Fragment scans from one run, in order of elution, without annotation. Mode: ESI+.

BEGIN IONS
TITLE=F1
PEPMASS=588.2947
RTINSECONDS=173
129.063 234
129.103 999
130.087 257
136.073 830
147.109 296
155.079 182
157.096 242
171.076 251
181.096 180
185.090 251
199.108 221
203.105 174
209.092 352
226.116 223
230.109 210
243.146 199
244.164 555
250.116 673
256.146 437
258.107 291
270.114 217
278.109 174
278.154 227
327.163 296
355.199 197
374.211 236
393.964 221
413.179 281
448.729 210
473.194 223
541.273 270
542.286 204
558.013 611
585.258 201
585.311 274
586.047 214
END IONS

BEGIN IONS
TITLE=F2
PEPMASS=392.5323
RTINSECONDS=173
110.070 320
119.050 541
120.081 290
125.069 283
129.101 782
130.066 260
130.085 281
131.065 298
136.075 999
137.064 315
146.059 456
147.043 228
147.114 262
155.045 309
159.090 445
170.059 228
173.129 226
174.055 556
198.052 332
200.072 262
209.091 426
209.133 222
216.102 222
226.158 243
233.088 354
244.089 277
244.165 873
245.168 247
256.145 362
277.131 234
284.137 409
311.169 275
319.678 228
327.164 337
347.186 230
355.195 511
END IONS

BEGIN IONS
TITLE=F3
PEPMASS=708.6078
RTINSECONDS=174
101.112 221
102.051 182
123.091 168
129.101 999
140.069 165
167.115 190
183.148 163
187.075 171
195.073 237
216.134 166
217.081 251
226.115 168
231.096 207
240.132 263
241.084 196
258.112 169
258.137 166
313.187 160
325.189 155
341.181 154
351.160 169
355.157 165
471.734 155
491.218 162
498.283 154
529.770 240
543.276 168
563.296 173
571.316 196
572.272 207
579.302 162
585.315 270
619.306 185
620.295 180
685.358 165
705.971 285
END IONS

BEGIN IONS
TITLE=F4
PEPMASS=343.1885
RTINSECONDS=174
96.079 109
101.110 119
110.071 439
112.086 247
120.080 180
123.119 112
127.083 161
129.102 999
136.079 174
140.069 113
156.076 214
159.092 169
165.054 142
166.057 172
166.092 109
170.055 202
176.116 149
189.095 157
197.163 133
199.182 113
207.132 121
210.163 235
212.095 110
214.132 131
221.081 128
223.150 196
225.172 143
235.127 136
239.099 113
240.132 139
270.176 165
301.128 183
319.136 172
323.251 112
339.230 127
340.237 125
END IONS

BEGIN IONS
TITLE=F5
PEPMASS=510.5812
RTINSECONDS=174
101.069 273
102.052 259
110.071 614
112.087 205
120.081 387
129.066 182
129.103 358
136.076 999
157.130 292
169.097 186
175.118 443
181.045 176
181.104 180
195.077 246
203.101 234
209.103 453
217.077 225
266.119 416
298.142 196
304.167 248
319.138 163
329.150 232
337.159 172
344.159 213
387.235 174
395.174 203
408.234 246
417.254 199
419.267 165
445.232 298
448.236 168
465.255 170
475.709 157
476.260 219
489.284 186
494.242 155
END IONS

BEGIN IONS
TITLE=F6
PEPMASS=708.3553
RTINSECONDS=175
106.050 390
129.065 390
129.102 999
145.098 284
159.070 290
183.147 781
185.087 409
185.126 295
187.071 467
187.142 280
195.078 290
195.112 436
198.126 359
211.143 359
212.141 266
216.134 295
217.078 312
223.072 269
226.120 264
230.112 328
240.094 343
240.132 834
241.080 411
243.129 264
258.141 264
274.105 255
313.184 370
325.184 293
359.148 262
424.223 293
442.220 290
471.233 308
480.229 343
520.251 350
571.313 361
577.304 264
END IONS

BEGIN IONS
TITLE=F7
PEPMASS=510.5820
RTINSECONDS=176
110.070 536
115.088 234
120.081 178
129.066 292
129.101 454
136.075 999
137.078 283
154.060 197
155.092 186
157.134 249
166.103 223
173.097 313
173.127 204
175.117 384
181.110 298
183.146 184
185.094 204
193.096 187
201.084 216
216.136 234
227.094 187
231.122 219
233.126 184
238.131 236
269.123 294
304.160 309
311.172 201
337.193 279
367.171 193
394.186 199
417.241 337
450.972 182
464.259 242
464.726 184
480.221 184
488.281 360
END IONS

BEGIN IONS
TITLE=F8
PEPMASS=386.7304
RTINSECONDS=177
102.057 346
110.070 514
112.081 208
129.065 999
129.102 665
130.087 804
136.076 224
147.077 288
147.112 911
152.106 195
157.132 665
169.133 246
178.048 221
183.146 236
185.127 912
195.074 516
196.117 192
196.147 265
197.129 205
212.100 231
214.154 354
225.119 236
240.096 677
242.185 300
244.163 183
254.158 234
256.164 411
258.109 182
258.146 242
260.194 506
296.155 408
308.158 198
325.184 205
331.235 503
332.246 244
353.176 226
END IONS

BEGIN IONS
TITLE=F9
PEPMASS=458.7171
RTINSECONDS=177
110.070 999
114.090 146
116.068 141
120.080 445
121.084 132
129.101 421
130.095 171
136.077 474
137.078 143
157.105 135
158.090 190
159.074 156
167.114 200
170.094 183
173.092 127
174.084 136
175.117 770
181.105 156
182.125 153
183.145 155
185.132 129
186.126 182
199.106 196
209.100 383
216.141 128
238.088 229
243.130 127
255.113 138
256.131 139
273.120 198
287.136 130
310.113 222
328.148 331
361.180 359
362.178 139
403.176 131
END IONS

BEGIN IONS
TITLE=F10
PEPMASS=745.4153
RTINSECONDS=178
105.061 118
136.074 144
179.095 139
183.078 139
185.087 118
201.126 188
203.156 153
209.063 153
216.095 185
219.167 159
225.120 301
240.126 126
253.166 153
293.116 124
298.095 148
313.144 150
334.100 129
337.027 120
354.128 122
399.237 198
402.078 120
417.148 139
450.086 127
460.153 126
475.250 120
481.282 186
497.205 181
540.247 126
558.708 120
562.705 122
570.806 131
591.763 122
605.130 153
618.360 249
642.349 139
745.418 999
END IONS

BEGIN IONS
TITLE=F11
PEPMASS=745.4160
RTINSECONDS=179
129.101 249
130.088 152
133.063 171
144.067 148
147.114 148
157.021 135
169.103 139
171.080 163
194.964 131
198.094 160
198.119 188
227.124 137
240.135 152
243.132 133
266.156 184
309.235 131
337.151 192
367.181 133
372.185 158
382.206 311
387.187 243
398.173 133
400.235 175
434.199 201
442.220 173
447.201 133
454.291 160
480.246 144
488.229 131
494.234 146
543.172 135
576.920 131
622.024 163
623.288 150
624.258 140
745.417 999
END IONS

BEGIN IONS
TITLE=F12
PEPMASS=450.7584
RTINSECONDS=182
110.070 898
120.081 220
129.102 783
130.049 384
136.073 716
141.101 194
156.077 347
158.092 233
165.101 194
173.129 999
175.119 252
183.148 386
187.106 386
196.062 211
198.126 211
199.178 211
200.138 251
200.184 211
201.125 328
215.102 314
217.071 211
226.119 270
228.131 479
229.111 256
235.126 190
240.098 185
243.135 208
252.129 251
255.102 197
268.128 251
270.167 218
291.115 240
309.129 256
314.182 201
336.162 211
442.276 237
END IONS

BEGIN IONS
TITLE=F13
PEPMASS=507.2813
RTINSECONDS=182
102.054 311
110.071 711
120.081 181
129.101 379
136.074 999
141.099 181
147.114 305
155.082 254
169.097 207
169.132 330
173.088 209
175.118 267
181.105 295
187.142 185
197.127 711
201.083 289
209.101 340
215.138 223
225.099 262
244.091 421
248.115 193
258.106 262
266.144 182
284.160 204
304.159 220
307.173 185
333.208 355
337.196 365
364.193 208
365.191 404
383.220 198
394.185 197
395.167 191
408.235 180
417.245 178
488.283 593
END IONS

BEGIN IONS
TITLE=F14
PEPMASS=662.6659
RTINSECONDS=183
102.054 282
106.050 510
120.078 350
129.101 825
136.073 433
183.147 361
187.072 268
193.135 289
195.076 746
196.078 453
197.124 250
205.135 320
212.101 879
216.137 440
217.083 363
220.142 424
226.117 266
240.095 304
240.136 361
258.108 368
258.143 329
266.148 300
267.161 343
291.132 313
307.177 284
308.157 810
313.183 257
316.137 259
325.185 999
341.177 250
375.192 257
424.222 268
442.219 275
594.304 271
634.343 320
651.271 275
END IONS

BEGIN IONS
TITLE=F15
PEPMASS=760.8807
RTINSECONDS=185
112.037 80
141.103 130
169.096 269
185.089 80
195.076 94
213.085 240
240.132 579
241.082 186
258.141 91
259.089 75
276.158 79
311.171 176
324.117 73
342.128 999
343.130 202
360.136 324
408.223 124
413.165 504
414.170 118
431.174 188
444.245 288
445.249 75
461.747 94
479.254 87
523.285 68
541.294 346
542.293 102
545.801 187
546.296 127
612.335 168
613.339 76
670.305 97
677.960 87
695.968 84
721.950 70
739.960 74
END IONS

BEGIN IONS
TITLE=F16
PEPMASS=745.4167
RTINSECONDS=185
129.099 67
136.059 65
141.118 57
147.077 115
157.031 57
161.087 52
226.122 61
230.109 65
243.131 74
253.165 112
317.146 77
328.089 56
339.204 52
382.202 70
397.123 52
399.229 80
430.665 58
447.046 55
481.271 89
486.255 109
513.062 56
540.872 57
549.873 53
550.255 56
563.714 55
582.325 72
586.095 53
613.806 61
617.364 55
618.349 73
622.035 100
697.401 59
740.861 52
743.405 61
743.472 60
745.414 999
END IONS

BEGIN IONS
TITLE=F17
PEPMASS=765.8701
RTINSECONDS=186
110.070 999
166.065 298
175.118 617
181.108 339
187.143 218
203.093 233
209.103 559
240.131 305
249.136 227
298.138 200
320.175 269
337.165 220
337.194 967
338.159 213
338.198 281
343.130 245
360.134 222
365.192 691
394.186 242
408.232 516
409.230 197
436.229 745
444.243 337
489.287 242
493.247 272
588.272 211
622.023 251
651.802 391
652.311 505
677.968 310
687.824 283
695.970 281
696.984 289
745.386 496
756.856 330
765.870 786
END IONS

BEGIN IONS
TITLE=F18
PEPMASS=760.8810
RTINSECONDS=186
102.055 87
130.049 93
141.102 128
169.096 315
195.075 85
199.070 78
213.086 200
240.133 488
241.081 192
241.136 102
259.090 188
276.154 60
311.169 122
316.113 62
324.116 97
332.141 64
337.186 102
342.128 999
343.130 156
360.139 226
380.230 68
395.157 77
408.223 192
413.165 616
414.165 94
426.231 92
431.175 196
444.242 253
445.248 82
479.258 88
541.293 80
545.795 150
546.303 98
612.331 325
613.338 59
683.364 65
END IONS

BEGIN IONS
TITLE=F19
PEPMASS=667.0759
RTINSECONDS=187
102.054 83
110.071 436
129.102 999
130.104 119
138.067 77
148.058 132
173.127 388
185.095 75
189.086 74
201.121 127
225.157 131
229.119 78
242.186 125
244.092 87
253.089 171
258.100 87
258.143 90
261.148 116
275.124 89
294.184 75
343.232 89
353.152 104
368.118 248
413.203 85
417.180 86
458.233 88
505.172 201
508.758 77
543.792 93
558.264 82
564.806 78
614.338 130
622.025 242
623.022 82
628.257 141
659.312 131
END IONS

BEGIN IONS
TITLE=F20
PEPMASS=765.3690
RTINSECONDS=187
102.053 348
110.071 999
130.049 323
136.086 247
141.102 341
157.097 210
169.096 414
170.098 214
175.118 409
181.110 408
209.104 367
213.085 505
240.134 632
241.080 255
258.141 229
266.123 395
276.151 205
312.168 219
337.158 234
337.199 837
338.191 229
342.127 757
343.131 325
365.190 710
408.231 211
413.166 411
432.181 205
436.227 413
488.281 253
493.248 224
612.333 413
651.805 466
695.981 322
716.821 234
745.381 300
765.368 872
END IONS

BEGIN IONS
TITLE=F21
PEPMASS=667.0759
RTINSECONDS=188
110.072 385
129.101 999
130.105 124
148.059 206
173.128 339
183.145 132
185.053 110
185.090 111
201.125 155
216.096 102
229.118 131
242.186 215
244.090 170
258.097 133
261.142 150
344.151 97
368.117 182
372.138 113
390.157 103
393.694 136
470.762 110
477.979 97
482.202 105
508.258 134
508.755 116
551.207 97
557.785 98
564.794 139
567.246 107
600.318 98
614.833 105
622.025 434
623.027 147
628.250 144
657.331 131
665.314 99
END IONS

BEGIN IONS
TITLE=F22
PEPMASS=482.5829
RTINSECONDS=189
98.061 153
102.053 125
103.053 132
110.071 327
115.084 115
120.080 999
129.102 468
136.071 133
158.092 143
161.093 139
167.044 125
175.116 505
201.125 118
209.089 517
212.138 143
216.120 162
219.112 161
225.119 125
226.121 165
226.152 126
229.124 148
240.169 137
259.146 137
263.762 127
272.133 118
273.118 110
290.142 122
309.114 119
311.171 110
318.113 112
335.208 144
339.198 144
371.148 115
403.228 188
404.227 135
438.248 109
END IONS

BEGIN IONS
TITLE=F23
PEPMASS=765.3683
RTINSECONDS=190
110.071 741
111.074 103
136.086 71
157.096 130
166.060 81
175.118 338
181.107 251
209.102 372
238.129 73
248.115 85
249.131 125
266.125 125
280.141 85
287.132 111
304.161 78
320.167 73
337.161 84
337.196 701
338.199 135
365.190 533
366.193 117
408.234 236
417.236 93
436.228 300
437.232 88
488.282 131
493.250 92
622.294 144
642.801 71
651.807 315
652.305 147
652.805 82
745.380 151
756.868 80
757.363 77
765.370 999
END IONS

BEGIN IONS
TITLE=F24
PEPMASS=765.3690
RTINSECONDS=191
110.072 742
111.074 79
157.097 177
164.117 83
175.118 436
181.108 254
182.109 77
209.101 407
238.127 99
249.129 98
258.106 118
266.125 204
269.122 78
280.139 74
287.130 110
294.118 74
304.159 74
337.156 82
337.196 772
338.198 135
365.192 518
366.195 142
408.233 324
409.238 99
436.229 348
437.231 127
488.279 165
489.282 103
493.248 75
651.802 404
652.305 274
715.833 83
745.376 165
756.865 98
757.370 74
765.369 999
END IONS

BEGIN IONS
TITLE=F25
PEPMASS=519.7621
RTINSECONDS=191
110.073 180
113.070 178
115.049 142
120.080 428
129.102 999
131.082 181
133.059 128
136.075 249
137.034 137
141.065 564
145.059 270
157.097 108
158.093 95
159.077 260
170.091 103
171.076 139
175.117 171
185.092 178
186.085 159
197.167 98
198.086 600
209.097 144
214.080 115
216.097 243
222.086 105
232.094 135
246.144 109
252.138 120
255.117 105
259.138 190
268.135 111
276.165 231
277.086 100
290.150 105
324.134 108
374.232 215
END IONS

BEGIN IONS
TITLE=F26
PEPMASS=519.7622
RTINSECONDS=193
107.108 159
110.069 399
112.096 187
113.069 266
120.081 397
129.103 999
130.108 295
131.083 275
136.074 223
139.087 159
141.065 737
145.060 443
146.091 213
147.079 173
153.064 461
159.076 184
171.113 190
186.085 159
198.086 615
207.112 176
216.097 285
226.119 178
230.108 261
232.095 245
258.113 179
277.145 197
300.161 170
342.126 175
353.175 210
359.158 184
374.243 189
385.206 179
413.178 165
456.227 168
474.278 170
498.261 163
END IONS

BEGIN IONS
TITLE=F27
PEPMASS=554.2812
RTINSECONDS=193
102.054 355
114.054 195
129.063 167
129.101 841
130.087 207
136.075 351
141.064 136
147.112 494
157.133 999
175.118 183
185.128 717
186.128 167
193.098 147
213.085 185
214.119 203
221.088 170
223.152 166
227.066 245
230.147 231
231.091 134
243.094 156
245.076 200
256.167 381
258.143 248
260.199 127
261.120 148
268.167 131
276.151 330
279.097 167
292.126 130
336.120 236
337.184 157
375.221 263
407.150 250
489.336 126
490.244 153
END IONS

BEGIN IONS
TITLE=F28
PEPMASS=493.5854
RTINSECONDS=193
110.072 263
115.086 118
120.078 253
129.103 450
130.090 122
136.075 999
143.118 176
158.093 206
159.112 468
167.080 174
169.134 308
173.126 304
177.031 169
178.087 143
181.098 165
187.105 232
187.146 133
189.089 204
195.078 279
198.082 126
199.106 133
201.120 162
205.096 124
207.118 136
212.102 124
215.131 129
225.132 143
227.101 143
228.131 156
234.144 128
240.099 126
241.128 131
246.085 120
277.117 120
333.165 117
445.224 115
END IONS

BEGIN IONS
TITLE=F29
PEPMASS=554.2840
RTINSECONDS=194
102.053 143
104.051 86
114.055 97
115.086 110
129.101 551
130.086 124
136.075 284
143.082 209
147.111 109
157.133 999
158.134 108
171.077 101
185.127 621
186.131 137
187.106 185
193.096 361
199.070 91
201.123 84
214.116 145
215.100 150
221.091 202
229.115 88
230.148 120
245.076 158
256.163 292
257.165 85
258.142 207
276.156 119
279.097 135
336.118 267
337.120 91
375.220 95
407.154 251
407.193 100
472.277 83
490.250 141
END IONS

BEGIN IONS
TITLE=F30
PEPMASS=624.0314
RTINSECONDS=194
331.953 13
351.957 11
393.970 30
413.975 17
415.971 15
455.985 19
475.991 26
477.987 43
540.004 102
541.006 15
558.015 44
622.029 999
624.031 22
END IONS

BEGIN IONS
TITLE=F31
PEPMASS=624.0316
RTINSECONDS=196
289.941 14
331.952 18
351.959 12
393.969 26
413.974 21
415.971 17
455.986 25
475.992 28
477.987 59
540.005 138
541.006 16
558.014 40
622.029 999
624.031 21
END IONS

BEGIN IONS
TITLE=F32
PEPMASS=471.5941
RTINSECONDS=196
110.070 730
120.080 239
129.103 999
131.044 176
136.075 507
138.065 171
145.060 188
147.114 272
159.071 234
159.111 171
166.062 173
169.130 230
173.127 215
196.067 166
197.129 182
213.092 187
215.138 345
217.080 166
228.166 180
229.114 222
229.137 166
229.157 177
230.143 184
237.128 225
244.095 222
257.194 195
262.144 184
273.126 185
280.168 166
284.151 198
298.146 171
301.130 171
319.162 252
418.225 204
441.708 185
466.171 171
END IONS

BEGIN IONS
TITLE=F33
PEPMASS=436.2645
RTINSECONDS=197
110.071 770
120.080 999
129.101 532
130.086 292
136.072 297
143.118 150
147.110 339
159.079 152
173.126 175
174.085 174
174.130 150
177.105 199
181.094 225
185.095 153
185.159 183
197.132 150
199.106 172
200.134 196
201.122 164
202.081 297
216.139 145
218.149 146
225.119 152
228.140 152
241.124 207
244.163 145
248.158 145
255.107 235
260.091 148
268.164 171
301.153 183
330.148 187
347.229 215
349.155 171
359.204 148
387.200 193
END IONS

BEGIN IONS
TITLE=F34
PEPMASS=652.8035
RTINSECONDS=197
102.055 221
110.071 105
129.101 999
129.125 121
130.083 145
130.101 116
136.076 175
147.112 238
159.111 106
169.097 113
201.084 129
201.120 91
209.102 91
213.086 236
215.139 152
217.136 129
219.080 116
221.128 101
226.118 573
241.135 143
244.126 412
244.161 148
246.181 112
254.106 94
258.143 363
325.150 97
332.123 146
344.127 171
373.174 98
395.165 116
544.204 209
545.206 123
557.225 112
567.234 93
622.020 104
652.810 324
END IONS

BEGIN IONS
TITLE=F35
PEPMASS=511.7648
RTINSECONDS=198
110.070 154
112.090 136
120.080 113
129.104 180
136.076 999
140.070 388
141.066 119
144.084 123
158.081 121
167.081 125
175.117 529
181.097 111
184.071 111
185.162 109
197.127 111
199.068 139
200.139 180
203.102 177
212.066 195
213.087 150
219.111 115
229.092 242
231.099 129
237.122 174
240.133 140
254.106 111
257.118 113
262.143 111
271.174 275
278.111 308
288.198 223
297.149 123
319.144 120
325.142 114
401.289 189
498.298 128
END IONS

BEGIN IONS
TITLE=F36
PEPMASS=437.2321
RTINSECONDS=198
101.070 102
110.071 268
115.085 176
120.079 276
129.101 233
136.076 185
147.110 112
155.084 86
159.082 91
169.133 100
171.111 95
175.119 131
181.098 83
183.150 91
196.058 85
197.128 110
199.073 83
200.101 103
201.124 111
215.133 95
223.154 155
224.160 93
226.117 88
226.153 153
227.102 199
228.131 112
244.128 87
261.153 114
265.162 83
270.112 97
272.173 137
286.147 86
294.181 98
357.174 138
394.190 86
437.235 999
END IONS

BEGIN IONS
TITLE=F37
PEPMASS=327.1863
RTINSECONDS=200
102.095 112
108.055 117
110.069 144
115.085 100
118.064 106
120.079 153
127.999 117
129.102 999
136.075 380
145.068 101
147.061 112
147.114 241
152.965 101
155.120 164
156.098 143
159.089 135
162.103 113
169.133 141
169.199 122
171.006 140
173.127 401
174.087 166
175.117 140
183.112 144
185.129 155
197.161 101
201.122 392
216.135 137
226.122 161
244.129 134
246.179 198
246.730 104
254.156 107
255.094 113
275.209 183
311.206 106
END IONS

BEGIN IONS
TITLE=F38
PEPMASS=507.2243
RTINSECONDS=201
102.053 231
115.048 217
115.089 469
120.080 899
124.039 197
129.101 865
130.065 296
132.078 199
136.078 322
143.118 250
147.113 319
158.093 407
165.069 219
172.071 372
175.117 467
177.103 368
183.114 225
187.106 201
195.077 266
201.118 254
205.096 248
209.094 208
217.094 270
218.149 402
226.153 222
227.115 273
229.093 465
239.151 324
257.136 217
262.149 999
267.103 247
274.118 224
306.112 287
338.182 284
342.140 236
434.203 229
END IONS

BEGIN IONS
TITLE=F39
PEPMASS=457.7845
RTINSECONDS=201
112.073 191
120.080 329
129.102 999
130.066 182
130.087 355
132.079 188
136.077 419
140.071 385
143.118 323
144.080 160
147.112 415
157.095 335
158.093 159
167.081 285
171.113 337
173.128 207
175.120 230
183.113 221
184.106 258
185.090 155
194.090 161
202.116 196
211.140 158
212.103 232
213.085 207
228.133 413
240.137 179
248.160 178
256.165 201
260.196 244
266.148 200
299.209 321
311.168 173
327.202 165
343.195 164
382.201 160
END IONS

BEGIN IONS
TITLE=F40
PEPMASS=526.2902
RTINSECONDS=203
101.071 155
106.047 159
120.078 226
125.070 182
126.052 155
129.102 915
130.049 333
136.075 198
144.068 259
147.112 333
153.064 164
173.127 166
175.070 174
185.102 166
186.100 162
187.107 286
187.146 174
189.085 239
211.119 206
215.134 343
217.078 175
226.156 226
227.068 185
229.123 165
241.126 178
243.136 157
244.130 179
244.165 999
245.167 260
272.087 213
282.140 159
290.101 176
345.212 168
401.219 158
447.235 155
497.317 221
END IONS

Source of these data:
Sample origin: Homo sapiens
Acquired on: maXis
Method: aqueous extract, maXis
Material: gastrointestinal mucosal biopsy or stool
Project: Human dataset
Keywords: Human, Gastrointestinal tract
Accession: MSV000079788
